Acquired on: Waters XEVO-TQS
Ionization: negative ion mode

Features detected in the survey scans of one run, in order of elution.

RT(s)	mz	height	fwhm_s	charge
298	256.462	5.0e5	26	-
300	172.596	2.9e6	76	-
300	283.158	1.6e6	53	-
300	173.300	1.4e6	40	-
300	163.057	1.0e6	16	-
300	158.832	8.9e5	24	-
300	169.203	7.4e5	32	-
303	282.902	1.2e6	40	-
303	255.374	1.1e6	42	-
303	237.193	1.0e6	24	-
303	59.850	8.8e5	29	-
303	339.301	6.3e5	21	-
306	172.980	3.2e6	71	-
306	173.172	2.7e6	29	-
306	194.619	2.0e6	13	-
306	154.990	1.9e6	34	-
306	283.030	1.2e6	34	-
306	239.689	1.2e6	11	-
306	164.529	9.9e5	13	-
306	255.438	9.3e5	16	-
306	220.868	8.3e5	32	-
306	243.082	7.9e5	26	-
308	195.196	2.7e6	26	-
308	194.684	2.3e6	13	-
308	194.491	2.0e6	45	-
308	155.246	1.9e6	21	-
308	242.570	1.5e6	34	-
308	283.478	1.5e6	34	-
308	252.813	8.0e5	18	-
311	173.108	3.1e6	18	-
311	221.060	1.2e6	16	-
311	160.944	1.0e6	18	-
311	202.174	8.1e5	37	-
314	94.488	2.2e6	92	-
314	196.668	1.5e6	24	-
314	172.404	1.4e6	61	-
314	196.604	1.4e6	40	-
314	156.847	1.1e6	24	-
314	158.768	9.3e5	18	-
314	158.575	9.2e5	63	-
314	76.817	7.5e5	18	-
316	94.744	2.7e6	42	-
316	238.793	2.2e6	16	-
316	198.973	1.4e6	24	-
316	156.911	1.1e6	13	-
316	114.528	1.0e6	29	-
316	167.282	7.1e5	18	-
316	315.743	5.2e5	13	-
319	201.022	3.6e6	42	-
319	172.660	3.1e6	63	-
319	201.086	2.8e6	42	-
319	200.829	2.1e6	32	-
319	154.478	1.4e6	18	-
319	283.606	1.3e6	24	-
319	283.350	1.0e6	45	-
319	233.288	6.9e5	18	-
319	203.006	5.7e5	26	-
321	200.637	2.4e6	13	-
321	237.129	1.6e6	16	-
321	195.260	1.1e6	18	-
321	201.598	8.5e5	13	-
321	203.198	8.3e5	21	-
321	202.302	8.1e5	16	-
321	118.881	6.0e5	13	-
321	273.811	4.7e5	18	-
324	201.214	2.8e6	34	-
324	201.342	2.1e6	29	-
324	200.509	1.5e6	21	-
324	158.896	1.2e6	29	-
324	202.942	1.2e6	26	-
324	201.790	1.1e6	24	-
324	201.982	9.9e5	21	-
324	243.018	9.3e5	45	-
324	239.818	8.8e5	53	-
324	158.960	8.5e5	50	-
324	118.753	8.5e5	40	-
324	164.722	6.9e5	50	-
327	200.573	2.4e6	21	-
327	140.841	1.3e6	58	-
327	118.689	8.5e5	13	-
327	202.878	7.8e5	26	-
327	242.826	7.5e5	21	-
329	200.701	2.4e6	40	-
329	154.734	1.9e6	50	-
329	203.134	1.6e6	13	-
329	140.649	1.6e6	32	-
329	166.578	1.2e6	29	-
329	141.289	1.2e6	13	-
329	205.183	1.0e6	29	-
329	159.024	8.9e5	18	-
329	173.877	6.8e5	21	-
329	239.241	6.0e5	40	-
332	166.834	1.5e6	32	-
332	255.246	1.2e6	11	-
332	240.394	1.0e6	13	-
332	239.177	1.0e6	34	-
332	140.585	9.4e5	37	-
335	201.278	2.8e6	11	-
335	200.765	2.8e6	32	-
335	200.958	2.3e6	50	-
335	119.201	1.1e6	21	-
335	201.406	1.1e6	16	-
335	339.173	1.1e6	26	-
335	204.991	1.0e6	40	-
335	203.070	8.2e5	42	-
335	96.921	8.1e5	37	-
335	282.646	7.2e5	16	-
335	235.208	6.4e5	18	-
337	194.684	2.8e6	26	-
337	154.606	2.0e6	26	-
337	155.182	1.7e6	34	-
337	166.770	1.5e6	13	-
337	282.966	1.4e6	29	-
337	282.774	1.1e6	26	-
337	283.414	9.9e5	53	-
340	94.808	2.7e6	84	-
340	166.962	1.8e6	13	-
340	196.988	1.5e6	16	-
340	236.873	1.4e6	37	-
340	118.945	1.4e6	53	-
340	237.193	1.3e6	37	-
340	197.244	1.2e6	24	-
340	158.768	1.1e6	21	-
343	95.192	3.0e6	16	-
343	201.150	2.1e6	50	-
343	95.256	2.0e6	18	-
343	237.257	1.2e6	13	-
343	237.321	1.1e6	47	-
343	119.009	9.9e5	18	-
343	233.096	5.1e5	21	-
345	155.246	1.2e6	34	-
345	235.144	1.2e6	32	-
345	119.073	1.0e6	21	-
345	202.814	9.5e5	40	-
345	173.364	9.2e5	26	-
345	236.425	5.8e5	13	-
348	221.188	1.4e6	16	-
348	237.961	1.3e6	53	-
348	167.218	1.1e6	21	-
348	154.478	1.1e6	16	-
350	174.581	3.0e6	34	-
350	234.888	2.0e6	16	-
350	208.832	1.2e6	13	-
350	273.107	5.4e5	32	-
353	174.645	3.2e6	45	-
353	175.221	2.9e6	37	-
353	175.157	2.6e6	42	-
353	217.987	2.6e6	21	-
353	218.307	2.3e6	13	-
353	217.667	2.0e6	40	-
353	217.475	1.8e6	37	-
353	332.835	1.4e6	24	-
353	219.075	1.1e6	21	-
353	196.732	1.0e6	53	-
353	220.804	9.7e5	40	-
353	221.252	8.9e5	21	-
353	156.975	7.6e5	71	-
353	133.223	6.7e5	18	-
356	217.603	2.2e6	11	-
356	166.770	2.2e6	24	-
356	374.573	1.8e6	21	-
356	374.381	1.7e6	16	-
356	239.305	1.2e6	32	-
356	253.069	9.2e5	21	-
356	374.509	9.0e5	45	-
356	219.139	9.0e5	32	-
356	242.954	6.7e5	42	-
356	203.006	5.3e5	29	-
358	174.709	3.0e6	32	-
358	174.965	2.9e6	47	-
358	218.115	2.6e6	16	-
358	218.179	2.0e6	16	-
358	375.085	1.7e6	16	-
358	62.155	1.6e6	24	-
358	217.731	1.6e6	29	-
358	220.868	1.6e6	18	-
358	252.749	1.3e6	21	-
358	375.149	1.1e6	26	-
358	332.963	1.0e6	21	-
358	218.883	8.7e5	42	-
358	178.998	7.5e5	21	-
358	238.601	6.4e5	61	-
361	174.837	3.3e6	29	-
361	218.051	3.1e6	16	-
361	175.093	2.9e6	29	-
361	374.765	2.7e6	16	-
361	217.795	2.6e6	16	-
361	218.243	2.5e6	16	-
361	217.859	2.0e6	40	-
361	217.539	1.9e6	24	-
361	374.701	1.8e6	32	-
361	166.642	1.6e6	16	-
361	175.413	1.2e6	26	-
361	118.881	1.0e6	61	-
361	248.908	7.6e5	26	-
361	242.506	5.6e5	18	-
364	174.773	3.6e6	24	-
364	217.923	2.0e6	29	-
364	220.996	1.8e6	18	-
364	132.966	1.5e6	21	-
